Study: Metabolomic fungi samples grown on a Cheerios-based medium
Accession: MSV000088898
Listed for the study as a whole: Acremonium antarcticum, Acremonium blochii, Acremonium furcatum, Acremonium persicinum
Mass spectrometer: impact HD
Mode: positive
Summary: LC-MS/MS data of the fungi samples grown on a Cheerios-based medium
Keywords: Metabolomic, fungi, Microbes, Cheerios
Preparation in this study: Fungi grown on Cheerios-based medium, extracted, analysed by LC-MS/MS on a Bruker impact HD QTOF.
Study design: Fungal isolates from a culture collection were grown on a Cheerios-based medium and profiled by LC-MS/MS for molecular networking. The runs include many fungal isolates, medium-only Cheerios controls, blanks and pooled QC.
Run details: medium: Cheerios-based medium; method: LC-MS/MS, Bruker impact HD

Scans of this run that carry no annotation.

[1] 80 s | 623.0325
623.032/100
540.005/85
477.990/32
558.018/29
475.996/18
455.987/17
415.971/16
393.970/15
413.978/12
331.953/9
541.008/9
351.961/8
289.944/7
311.946/6
478.990/6
291.939/5
333.951/5
457.982/4

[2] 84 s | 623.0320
623.032/100
540.006/83
477.990/31
558.016/28
393.970/17
475.994/16
455.987/14
541.007/12
413.981/11
415.972/10
289.943/7
331.955/6
351.960/6
457.983/6
311.949/5
291.938/5
559.018/4
290.925/4
478.996/4
125.993/4

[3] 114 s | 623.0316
623.034/100
540.006/91
477.989/40
558.018/35
393.972/25
475.996/20
455.988/20
413.977/13
331.955/13
415.976/13
541.013/12
289.944/8
269.940/6
457.986/6
373.965/5
353.958/5
351.962/5
349.966/5
478.992/5
290.927/5
292.926/4
287.951/4
559.018/4
352.947/4
395.964/4
391.972/4

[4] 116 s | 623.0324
623.031/100
540.006/82
477.989/33
558.017/26
393.971/21
475.993/16
455.988/15
541.010/12
413.975/12
351.958/10
415.971/9
289.944/8
331.957/8
457.985/7
333.952/6
478.986/6
395.967/5
602.015/4
353.956/4
373.964/4
269.939/4
559.017/4

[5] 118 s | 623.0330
623.033/100
540.007/81
558.017/32
477.988/31
475.993/18
455.987/16
413.981/12
415.971/12
393.972/11
331.955/9
541.007/8
351.963/7
289.942/6
333.952/4
287.948/4
457.986/4
559.022/4

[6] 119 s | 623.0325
623.033/100
540.008/71
477.990/31
558.018/25
475.993/19
455.988/13
393.970/13
331.954/10
413.978/9
415.973/8
541.008/7
351.962/5
353.956/5
457.983/4
329.957/4
352.943/4
309.948/4
267.942/3
373.957/3
559.019/3
289.943/3
476.990/3

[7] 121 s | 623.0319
623.032/100
540.005/76
558.015/33
477.989/32
393.971/19
475.994/18
455.990/14
413.979/10
415.970/10
331.955/10
541.011/9
351.960/7
329.959/5
457.983/4
290.925/4
287.951/4

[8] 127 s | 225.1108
165.019/100
179.035/72
207.030/25
137.024/22
161.026/10
123.046/8
123.081/6
166.023/6
119.086/4
68.998/4
109.027/4
149.096/3
163.941/3
180.038/3
121.102/3
119.015/3
133.102/3
136.018/2

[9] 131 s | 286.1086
121.030/100
107.049/34
214.075/17
132.045/14
134.060/14
146.061/12
122.032/11
240.100/6
108.055/6
133.052/6
284.202/6
81.072/5
111.049/5
135.074/5
133.104/5
145.103/4
105.042/4
135.046/4
150.054/4
137.059/4
111.080/4

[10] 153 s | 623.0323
623.032/100
540.006/79
477.987/32
558.017/23
475.996/20
455.990/16
393.971/14
541.009/11
415.971/8
413.979/8
331.956/7
269.939/5
287.952/5
457.984/4
289.944/4

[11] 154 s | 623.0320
623.031/100
540.006/84
477.991/29
558.017/22
475.992/18
393.970/17
455.988/14
415.971/11
541.010/11
331.954/11
413.979/8
351.961/7
353.956/5
289.945/5
457.985/4
395.969/4

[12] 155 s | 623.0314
623.031/100
540.007/81
477.989/28
558.019/24
475.993/16
393.971/16
455.988/16
413.978/12
415.970/10
541.013/9
331.954/6
395.965/6
351.962/5
353.957/5
349.965/4
457.982/4
478.988/4
329.955/4
269.936/4
311.949/4
290.929/4
476.996/3
291.942/3
287.951/3

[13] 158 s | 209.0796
165.056/100
119.050/25
137.061/18
150.032/15
147.045/11
193.050/10
91.055/9
151.040/5
120.082/4
122.061/4
109.065/3
108.045/3
165.031/3
122.038/3
166.058/2
120.053/2
107.049/2
129.067/2
163.036/2
149.063/2

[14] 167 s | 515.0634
207.030/100
273.020/38
243.008/37
241.007/29
179.034/21
275.018/21
165.018/13
245.005/13
208.034/10
255.009/9
146.060/8
257.007/8
407.021/7
261.019/6
118.066/5
134.061/5
274.024/5
419.021/5
409.013/5
256.016/4
194.037/4
292.064/4
244.008/3
263.017/3
209.045/3
280.064/3
145.078/3
276.023/3

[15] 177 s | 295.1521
280.062/100
252.064/26
183.068/21
224.069/19
237.107/16
238.050/14
210.058/13
196.075/12
293.141/12
218.081/10
139.077/10
137.063/9
123.080/9
206.062/9
238.110/8
235.130/8
159.119/7
156.104/7
184.073/7
223.101/7
254.084/6
225.074/6
207.070/6
155.072/6
223.071/6
145.048/6
177.137/6
182.059/6

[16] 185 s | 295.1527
236.056/100
293.127/64
237.060/15
237.110/8
121.030/3
123.081/3
133.104/3
181.086/3
238.110/2
234.153/2
202.108/2

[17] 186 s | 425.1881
290.120/100
299.125/73
425.188/34
271.092/13
262.087/11
291.122/7
300.127/5
396.654/4
242.054/3
271.145/3
292.119/2
397.154/2
301.122/2

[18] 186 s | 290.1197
236.056/100
242.054/61
233.050/28
271.092/20
262.086/16
290.120/13
243.059/11
235.046/6
234.054/5
237.061/4

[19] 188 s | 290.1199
288.143/100
236.057/54
261.040/23
187.059/20
231.071/19
230.069/16
205.070/16
271.121/15
217.101/15
186.057/14
169.087/14
215.044/13
123.081/11
218.109/9
135.082/9
233.086/9
136.062/8
246.100/8
287.139/8
159.063/6
204.077/5
123.041/5
203.079/5
199.080/5
131.083/5
271.024/5
99.045/4
188.051/4

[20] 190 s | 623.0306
623.031/100
540.005/81
558.016/32
477.987/31
393.974/20
455.989/16
475.994/15
541.007/12
415.972/9
413.981/9
351.961/8
331.956/7
457.979/6
395.967/5
309.120/5
291.937/5
373.968/4
494.000/4
411.986/4

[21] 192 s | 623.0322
623.032/100
540.006/70
477.991/28
558.017/24
393.971/20
293.129/16
475.995/16
455.986/13
415.971/12
541.009/11
331.954/10
413.975/9
351.958/6
457.984/6
331.079/4
353.956/4
478.989/4
125.993/4
294.133/4
352.939/4

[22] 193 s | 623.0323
623.031/100
540.007/80
477.989/32
558.015/32
393.971/18
475.995/18
455.988/16
415.972/11
413.976/10
541.007/10
331.954/9
353.954/6
289.948/5
125.992/5
457.987/5
351.958/5
373.967/4
287.945/4

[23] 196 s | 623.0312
623.032/100
540.006/86
477.990/36
558.017/34
393.971/20
475.993/19
455.988/18
415.972/17
413.977/13
541.010/12
331.952/8
559.020/6
351.963/6
478.983/6
457.983/5
289.944/5
373.966/5
602.027/4

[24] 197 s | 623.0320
623.032/100
540.006/75
477.990/25
558.018/22
393.971/16
475.993/13
455.986/10
331.954/8
415.975/8
413.976/7
541.008/7
559.024/6
269.938/5
291.940/4
289.939/4
478.983/3
457.989/3
290.928/3
309.950/3

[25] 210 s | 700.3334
206.118/100
369.181/27
287.140/11
397.180/11
188.106/9
123.041/9
207.122/9
304.164/9
398.183/8
370.184/7
385.187/7
209.079/7
485.290/6
255.126/6
137.059/6
159.090/6
197.080/6
181.082/5
191.080/5
313.161/5
136.076/4
225.116/4
251.129/4
467.239/4
343.172/4
237.115/4
383.177/4
367.174/4

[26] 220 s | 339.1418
175.040/100
205.050/87
193.050/53
301.108/35
273.114/29
319.119/20
176.043/13
206.054/11
119.050/8
147.045/8
302.111/7
194.054/6
283.098/6
207.064/6
274.117/6
241.087/5
320.121/4
95.050/4
223.063/4
245.081/3
177.053/3
259.096/3
269.081/3
270.088/3
227.071/3
244.074/3
242.092/2
91.055/2

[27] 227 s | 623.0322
623.031/100
540.008/72
558.017/29
477.988/29
393.972/16
475.993/15
415.972/13
455.988/13
331.954/11
413.979/11
541.011/7
351.960/5
353.956/4
209.077/4
287.953/4
559.016/4
478.991/4
206.970/4

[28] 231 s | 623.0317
623.032/100
540.005/79
225.098/60
477.989/37
110.072/36
197.104/27
425.217/26
407.205/25
604.380/23
558.018/23
324.169/18
594.400/18
237.135/17
523.325/17
475.988/14
455.989/14
413.976/14
495.329/13
422.277/13
289.945/12
209.142/11
415.973/11
164.118/11
505.311/11
541.018/10
331.955/9
393.971/9
170.191/8

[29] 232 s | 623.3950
225.099/100
110.072/93
540.006/91
623.395/56
324.169/35
425.216/32
407.206/31
477.989/30
197.104/29
558.018/29
495.331/29
209.141/28
237.135/27
422.277/25
170.191/24
594.398/22
523.328/22
164.119/20
475.994/19
604.382/19
393.971/19
505.313/16
271.239/15
455.987/14
413.977/14
404.265/13
302.162/11
208.071/11

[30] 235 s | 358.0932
207.030/100
179.034/64
165.018/40
208.033/8
180.039/6
161.025/5
137.025/5
120.045/4
95.088/3
166.018/3
109.103/3
177.128/3
280.061/3
119.088/3
97.068/2
205.048/2
308.057/2
139.075/2
109.065/2

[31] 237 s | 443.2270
113.061/100
283.169/98
265.158/87
157.101/83
159.120/78
367.231/68
327.139/68
217.098/63
173.095/62
425.267/62
123.042/59
295.211/59
255.118/58
345.142/57
143.088/55
175.114/54
123.080/54
145.100/48
161.097/46
147.082/45
299.138/44
407.260/44
129.070/43
153.039/43
183.064/41
137.095/40
85.067/39
185.132/38

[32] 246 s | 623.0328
623.032/100
540.005/65
558.017/29
477.989/29
455.986/17
475.989/16
393.968/14
541.006/11
413.976/11
275.056/9
259.064/8
415.968/8
331.955/7
351.960/6
247.061/6
287.057/5
394.974/4
243.029/4
323.146/4
303.053/4
605.095/4
269.934/3

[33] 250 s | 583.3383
199.087/100
171.092/62
209.077/26
301.217/23
123.043/21
297.122/20
323.148/18
267.121/18
200.088/15
265.143/14
181.085/12
255.128/11
293.136/11
171.116/11
197.082/11
251.126/11
341.158/10
207.102/10
177.090/9
297.165/9
172.096/9
193.087/9
311.142/9
235.092/9
281.135/9
107.088/9
125.021/9
163.076/9

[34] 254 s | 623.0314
623.033/100
540.006/90
477.988/31
558.018/27
475.993/21
455.989/18
393.970/16
413.979/12
415.974/12
541.008/9
331.955/8
123.043/7
290.931/6
457.985/6
134.062/6
295.152/5
323.148/5
274.933/5
373.967/5
351.963/4
333.951/4
477.001/4
152.072/4
181.088/4
391.969/4

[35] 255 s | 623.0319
623.036/100
540.007/73
477.991/32
558.018/26
393.972/25
475.997/17
415.974/16
331.955/13
541.007/12
455.991/12
413.980/10
351.962/8
123.041/6
329.960/6
289.949/6
197.083/5
391.975/5
395.962/5
123.081/5
323.153/4
291.944/4
219.031/4
274.939/4
97.066/4
478.991/4

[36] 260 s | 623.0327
623.034/100
540.006/93
558.018/39
477.988/25
393.971/22
413.978/14
455.989/14
475.996/12
415.972/11
541.009/10
331.956/8
559.019/8
316.286/7
457.984/7
287.949/7
291.937/6
395.968/5
290.928/4
323.146/4
209.079/4
351.957/4
289.947/4
478.980/4
267.123/4

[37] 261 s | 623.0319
623.031/100
540.006/90
477.990/32
558.017/30
455.989/17
475.993/15
415.976/13
413.976/12
393.971/12
331.955/11
457.984/9
351.959/9
541.008/7
397.195/6
303.050/5
290.932/5
123.079/5
352.943/5
221.115/4
311.946/4

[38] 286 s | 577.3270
367.211/100
97.065/43
575.313/38
371.146/35
197.079/30
185.110/28
237.110/26
193.082/26
195.099/26
575.280/25
279.128/25
179.103/24
267.122/24
255.119/23
279.168/22
365.204/22
125.061/21
293.138/21
213.100/20
575.372/20
237.142/20
149.065/20
181.084/20
113.060/19
309.129/19
265.147/19
477.319/19
137.056/18

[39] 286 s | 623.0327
623.033/100
540.005/70
558.014/26
477.990/25
393.972/16
475.994/12
455.984/12
415.973/12
541.007/9
123.043/8
413.979/7
331.952/6
209.076/6
329.963/5
289.943/4
351.960/4
223.095/4
353.955/4
137.057/4
351.143/4
291.938/3
478.978/3

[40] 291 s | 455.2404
455.241/100
229.049/61
123.043/8
230.054/6
453.225/6
209.080/5
181.083/5
295.158/4
225.112/4
177.089/4
135.117/4
211.088/3
121.063/3
436.285/3
97.066/3
232.072/3
217.045/3
137.059/3
323.139/3
123.081/3
223.095/2
269.140/2
187.111/2
163.074/2
199.037/2
194.092/2
438.228/2
237.115/2

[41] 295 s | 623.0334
623.033/100
540.007/71
477.989/33
558.014/25
475.993/18
393.972/17
455.990/12
331.953/11
415.971/9
413.979/7
541.006/7
351.180/6
373.958/6
289.946/5
291.936/5
209.079/4
137.058/4
165.089/4
255.121/4
123.080/4
177.089/4
457.974/4
325.163/4
269.941/4
267.123/4
165.052/4

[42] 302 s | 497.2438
238.124/100
228.139/53
239.128/33
95.050/28
236.152/17
105.034/17
184.077/16
117.071/15
214.122/13
123.043/10
229.142/10
179.069/8
104.110/8
495.255/7
237.106/7
295.155/7
209.079/7
134.099/6
193.083/6
120.085/6
235.131/5
251.126/5
181.084/5
193.121/5
109.067/5
122.061/5
267.121/5
111.080/5

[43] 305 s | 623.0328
623.033/100
540.009/94
558.019/23
477.991/23
455.990/19
393.973/17
541.014/13
413.977/12
475.997/12
415.978/11
621.417/8
331.954/7
289.945/7
478.994/6
353.957/6
221.118/5
269.938/5
251.126/5
123.081/5
329.959/5
291.941/5
351.957/5
277.142/5
325.155/5
209.077/5
337.133/4
457.980/4
179.109/4

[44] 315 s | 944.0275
263.141/100
445.246/92
346.175/53
638.388/29
639.394/25
264.145/24
397.245/21
539.318/20
199.108/19
446.252/18
842.472/16
318.184/16
542.298/14
327.206/14
941.478/13
841.477/12
347.181/11
756.426/11
195.100/10
181.086/9
123.043/8
209.080/8
360.191/8
468.284/8
457.261/8
179.104/7
123.083/7
361.200/7

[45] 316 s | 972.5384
334.177/100
445.245/95
346.177/60
360.192/60
542.299/45
624.373/43
516.281/28
335.180/25
446.249/24
199.110/22
841.487/19
397.246/18
457.244/16
756.425/16
318.182/15
361.195/14
543.302/13
625.372/13
231.150/12
347.181/11
539.317/11
261.123/10
468.285/10
842.483/10
912.520/9
259.143/9
875.466/8
757.428/7

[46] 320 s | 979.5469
334.178/100
445.246/94
346.177/73
360.192/50
638.388/41
542.297/37
516.281/27
446.249/25
335.180/23
397.244/20
841.483/19
539.322/17
756.432/16
199.110/16
639.391/15
231.150/14
361.198/13
318.182/12
457.249/12
543.303/11
259.146/10
842.487/10
347.182/10
261.122/9
312.193/9
517.290/8
875.468/8
912.522/7

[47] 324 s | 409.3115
381.317/100
409.309/98
391.302/45
255.176/37
245.155/34
382.319/30
313.219/25
197.132/24
157.101/23
363.308/23
95.085/22
199.149/21
121.101/20
109.102/18
145.102/18
237.162/17
239.178/17
339.230/17
293.227/16
217.159/16
97.101/16
257.187/15
349.253/15
183.117/15
392.303/15
173.098/15
213.164/14
256.181/14

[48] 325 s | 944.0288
277.155/100
445.244/46
346.176/37
624.371/26
360.193/22
278.160/19
542.304/15
625.372/14
446.249/14
397.245/12
459.266/11
841.478/11
197.080/10
199.109/9
539.319/8
318.187/7
543.301/7
347.178/6
195.099/6
913.523/6
912.527/6
756.420/6
757.422/5
312.195/5
237.109/5
457.243/5
123.041/5
381.195/4

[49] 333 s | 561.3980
561.397/100
197.081/10
123.083/9
211.092/8
121.102/7
181.087/7
279.127/7
183.064/7
193.085/6
165.088/6
223.093/6
97.067/6
323.149/5
505.296/5
123.043/5
137.057/5
237.110/5
209.079/5
559.303/5
283.116/5
239.125/5
95.049/5
307.154/4
335.130/4
252.130/4
255.126/4
313.134/4
99.045/4

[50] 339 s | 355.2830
355.283/100
337.144/36
335.129/36
307.133/13
338.151/10
305.122/9
336.133/9
281.081/6
319.098/6
305.081/6
290.095/5
123.081/5
320.103/5
317.116/4
308.138/4
223.098/4
307.095/3
309.147/3
139.077/2
303.104/2
288.112/2
306.124/2
353.156/2
277.119/2
289.088/2
295.138/2
264.113/2
99.047/2

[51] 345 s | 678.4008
676.414/100
268.083/86
388.247/35
250.071/23
173.097/18
313.163/18
678.408/18
204.065/17
222.076/16
269.085/12
123.042/12
184.075/11
267.122/10
389.252/10
137.058/9
311.143/9
255.124/9
175.112/9
107.086/8
93.072/7
152.071/7
161.094/7
237.105/7
209.079/7
232.060/6
191.106/6
197.080/6
377.324/6
